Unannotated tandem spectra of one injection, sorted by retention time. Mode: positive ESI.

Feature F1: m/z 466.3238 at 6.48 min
Peak m/z     Height
55.0560      555
67.0560      596
76.0412      3047
81.0718      1086
93.0718      801
95.0875      1016
105.0720     1245
107.0876     1147
109.1033     652
119.0876     992
121.1033     600
131.0876     682
133.1033     873
143.0879     675
145.1036     1019
147.1192     769
157.1037     1290
158.0836     1461
159.1193     1290
169.1037     538
171.1195     997
183.1197     731
185.1354     797
199.1512     1464
209.1356     2654
211.1518     874
213.1669     1537
225.1671     779
227.1465     1550
227.1821     804
319.2468     2588
337.2573     3337
412.2907     7373
430.3016     10000
448.3125     6431
466.3233     7236

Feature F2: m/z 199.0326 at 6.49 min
Peak m/z     Height
74.0983      1364
78.9989      946
97.0096      2188
100.0778     450
106.9940     4067
125.0047     10000
128.9531     504
130.0101     486
146.9637     403
148.0208     724
158.0053     4553
176.0162     3638

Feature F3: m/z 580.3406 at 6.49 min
Peak m/z     Height
70.9968      526
91.0562      845
117.0719     1022
120.0829     673
140.0551     9043
171.0978     2727
197.0774     4690
250.1628     2438
268.1512     1523
268.1747     781
285.2006     815
296.1472     392
580.3404     10000

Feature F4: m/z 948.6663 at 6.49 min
Peak m/z     Height
76.0412      1783
81.0717      436
95.0875      523
107.0876     632
119.0874     519
145.1032     442
157.1037     559
158.0836     1075
159.1193     652
185.1351     410
199.1514     863
209.1357     1980
211.1513     458
213.1670     1107
225.1678     438
227.1468     1299
227.1822     763
241.1985     417
319.2470     1964
337.2576     4819
412.2906     10000
430.3011     1608
466.3231     2001
483.3503     1877
931.6394     8384
948.6732     1744

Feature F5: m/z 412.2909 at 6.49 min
Peak m/z     Height
55.0559      315
76.0412      1356
79.0561      264
81.0718      498
91.0562      302
93.0718      412
95.0875      525
105.0719     580
107.0876     524
109.1032     280
119.0876     452
121.1034     291
131.0877     345
133.1033     429
143.0877     307
145.1034     478
147.1190     320
157.1036     536
158.0836     529
159.1192     507
169.1037     257
171.1193     423
183.1197     334
185.1352     383
199.1511     455
209.1356     871
211.1515     374
213.1670     518
225.1671     311
227.1466     519
227.1821     359
241.1987     237
295.2467     238
319.2467     887
337.2574     1689
412.2906     10000

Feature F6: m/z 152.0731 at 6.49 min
Peak m/z     Height
88.0062      1603
97.0116      1315
110.0621     8887
111.0223     972
152.0730     10000

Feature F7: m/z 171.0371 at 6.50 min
Peak m/z     Height
55.0559      825
72.0462      4031
78.9989      1584
83.0874      1276
89.0729      4695
97.0096      8101
102.0150     432
120.0257     4531
130.0100     3977
130.9685     421
140.0549     788
148.0207     10000
148.9792     1500
171.0367     948

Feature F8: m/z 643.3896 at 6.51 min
Peak m/z     Height
76.0412      8101
81.0717      802
85.0667      1393
93.0716      819
95.0876      958
105.0716     546
107.0876     917
109.1032     567
119.0876     680
121.1031     620
133.1032     826
135.1185     620
141.0203     905
145.1036     455
147.1190     773
149.1347     668
158.0834     452
159.1191     895
161.1349     799
173.1349     406
175.1504     656
201.1669     617
213.1665     690
215.1824     568
229.1617     485
321.2628     1670
339.2730     3589
414.3068     2593
432.3172     2754
450.3282     10000
608.3483     1360
626.3625     8706
643.3909     2365

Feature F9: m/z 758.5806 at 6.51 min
Peak m/z     Height
60.0825      791
86.0983      3826
125.0019     2417
184.0762     10000
758.5793     5776

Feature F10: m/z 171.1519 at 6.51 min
Peak m/z     Height
55.0559      768
72.0462      3889
78.9989      1414
83.0875      1062
89.0729      4387
89.9417      422
97.0096      8242
107.9523     470
120.0256     4346
125.9632     590
130.0100     3889
130.9686     763
140.0551     522
148.0208     10000
148.9794     2384
171.1519     6494

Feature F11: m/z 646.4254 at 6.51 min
Peak m/z     Height
67.0561      802
81.0718      1849
83.0873      652
93.0719      890
95.0875      1320
105.0718     1026
107.0875     1201
109.1033     2322
119.0877     1089
121.1035     651
133.1034     856
135.1187     593
145.1035     2104
147.1192     976
159.1193     1626
161.1352     861
171.1198     840
173.1352     1101
199.1515     920
201.1665     651
213.1669     1360
227.1826     975
253.1986     1108
255.2148     997
363.3098     1189
381.3206     10000
399.3316     4150
417.3428     1770
435.3524     1180
453.3643     4570
557.3578     767
575.3657     1152
593.3774     1534
611.3882     3105
629.3994     3071
646.4263     2920

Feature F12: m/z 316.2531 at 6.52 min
Peak m/z     Height
60.0825      1091
85.0304      10000
257.1783     649
316.2530     6968

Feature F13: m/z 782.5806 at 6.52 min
Peak m/z     Height
60.0825      864
86.0984      4131
125.0020     2544
184.0763     10000
782.5803     7090

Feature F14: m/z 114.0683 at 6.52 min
Peak m/z     Height
68.0513      1151
69.0718      137
72.0461      165
72.0825      76
72.9390      555
79.0561      93
81.9973      76
86.0620      296
86.0732      1099
86.0981      73
90.9497      179
91.0031      526
96.0828      185
97.0305      79
100.0081     93
104.0838     212
114.0683     10000

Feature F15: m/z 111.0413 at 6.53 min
Peak m/z     Height
68.0512      600
83.0623      928
87.0060      2903
88.0062      10000
97.0115      8828
99.0151      829
100.0129     718
106.0168     575

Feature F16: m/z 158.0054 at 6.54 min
Peak m/z     Height
78.9989      1077
97.0096      4089
106.9940     2334
125.0047     10000
130.0101     460
148.0208     1272

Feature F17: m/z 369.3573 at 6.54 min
Peak m/z     Height
55.0560      598
57.0716      589
67.0560      852
69.0717      600
71.0874      579
79.0560      426
81.0717      1890
83.0874      682
91.0561      476
93.0719      863
95.0875      1903
97.1032      503
105.0718     889
107.0876     911
109.1032     1647
111.1189     285
119.0878     672
121.1032     599
123.1185     580
133.1032     655
135.1189     1334
147.1192     2252
149.1346     514
161.1350     1915
163.1501     231
175.1508     732
189.1667     326
201.1669     194
203.1824     295
215.1826     404
219.2143     178
233.2303     218
243.2141     375
247.2456     156
259.2464     225
369.3570     10000

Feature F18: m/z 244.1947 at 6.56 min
Peak m/z     Height
55.0559      623
67.0562      402
69.0718      525
81.0718      954
83.0874      1057
95.0874      798
97.1032      760
107.0877     467
121.1032     465
163.1505     975
180.1774     1718
198.1886     406
226.1836     10000

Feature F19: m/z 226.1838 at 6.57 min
Peak m/z     Height
55.0194      608
55.0559      1688
57.0715      1019
67.0559      1045
69.0716      1953
79.0562      610
81.0720      2620
83.0874      2065
84.9615      1015
91.0561      591
93.0718      782
95.0874      1873
97.1031      1008
107.0874     1385
109.1031     671
114.9585     2157
115.9660     1500
116.9740     2389
117.9818     1295
121.1031     1017
132.9690     1631
139.9900     603
140.9979     950
161.9719     4500
162.0098     616
163.1501     2170
174.9878     787
179.9584     1292
179.9824     864
180.1773     4231
181.1614     1113
184.9719     2469
184.9885     1504
198.1878     752
202.9759     620
226.1832     10000

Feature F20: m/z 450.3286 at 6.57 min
Peak m/z     Height
76.0412      1885
81.0718      859
85.0666      502
93.0719      638
95.0875      810
105.0719     617
107.0876     780
109.1032     455
119.0877     694
121.1032     694
133.1033     719
135.1190     501
145.1033     583
147.1191     823
149.1352     475
158.0836     534
159.1194     674
161.1350     724
175.1509     521
201.1667     715
215.1827     499
321.2625     895
339.2734     989
414.3063     10000
432.3173     2959
450.3281     667

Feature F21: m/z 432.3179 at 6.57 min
Peak m/z     Height
67.0561      536
76.0412      2192
81.0718      1089
85.0667      497
93.0719      764
95.0876      1014
105.0720     798
107.0876     1143
109.1032     647
119.0877     881
121.1033     848
131.0877     417
133.1034     916
135.1190     800
145.1035     584
147.1191     851
149.1349     645
158.0837     837
159.1193     682
161.1351     859
175.1509     685
177.1301     518
189.1666     453
201.1669     930
215.1827     704
321.2625     1133
339.2734     1169
414.3064     10000
432.3171     4805

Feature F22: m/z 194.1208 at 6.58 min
Peak m/z     Height
58.0669      2208
107.0511     594
135.0462     6890
141.9722     478
170.9754     485
194.1205     10000

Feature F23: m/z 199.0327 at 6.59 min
Peak m/z     Height
74.0983      1368
78.9989      858
97.0096      2035
100.0777     452
106.9940     3667
125.0047     10000
148.0208     891
158.0053     4365
176.0161     4050

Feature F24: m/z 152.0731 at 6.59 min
Peak m/z     Height
88.0062      1481
97.0116      1495
110.0621     9102
111.0223     929
152.0730     10000

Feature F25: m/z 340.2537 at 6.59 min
Peak m/z     Height
60.0825      1335
81.0717      545
85.0303      10000
95.0874      592
340.2513     8291

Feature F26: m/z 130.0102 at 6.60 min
Peak m/z     Height
78.9989      1078
84.0463      2233
84.0827      3181
97.0096      10000
120.0257     3650

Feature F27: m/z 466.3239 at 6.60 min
Peak m/z     Height
69.0352      1893
76.0411      2686
79.0562      890
81.0718      1365
91.0564      668
95.0875      1390
105.0717     1713
107.0876     1232
109.1034     670
119.0876     1626
121.1030     768
131.0876     815
133.1032     1003
145.1040     1259
147.1188     948
157.1036     1597
158.0839     1317
159.1191     1298
169.1037     851
171.1196     840
183.1202     1251
185.1358     1027
199.1512     1404
209.1365     2627
211.1508     1251
213.1671     1365
225.1678     895
227.1465     2037
227.1825     1034
241.2001     665
319.2469     1991
337.2568     2971
412.2914     7446
430.3020     10000
448.3134     5557
466.3237     8330

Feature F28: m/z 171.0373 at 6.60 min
Peak m/z     Height
55.0559      797
72.0462      3604
78.9989      1552
83.0874      1080
89.0729      4270
97.0096      8442
120.0257     4346
130.0101     3564
148.0208     10000
148.9794     1220
171.0371     735

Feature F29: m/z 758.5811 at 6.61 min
Peak m/z     Height
60.0826      806
86.0984      3555
125.0020     2296
184.0763     10000
758.5803     6201

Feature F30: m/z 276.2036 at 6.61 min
Peak m/z     Height
55.0559      1124
57.0716      572
61.0125      2081
69.0717      865
81.0718      950
83.0875      1591
93.0720      455
95.0876      807
97.0668      545
97.1032      1140
107.0876     1277
111.0824     505
121.1034     778
125.0985     507
163.1509     2693
181.1616     1957
199.1721     753
259.1766     10000
276.2040     880

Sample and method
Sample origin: Homo sapiens
Study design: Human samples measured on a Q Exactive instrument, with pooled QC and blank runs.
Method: Q Exactive
Dataset: data grenoble-08-06-2020-blabla
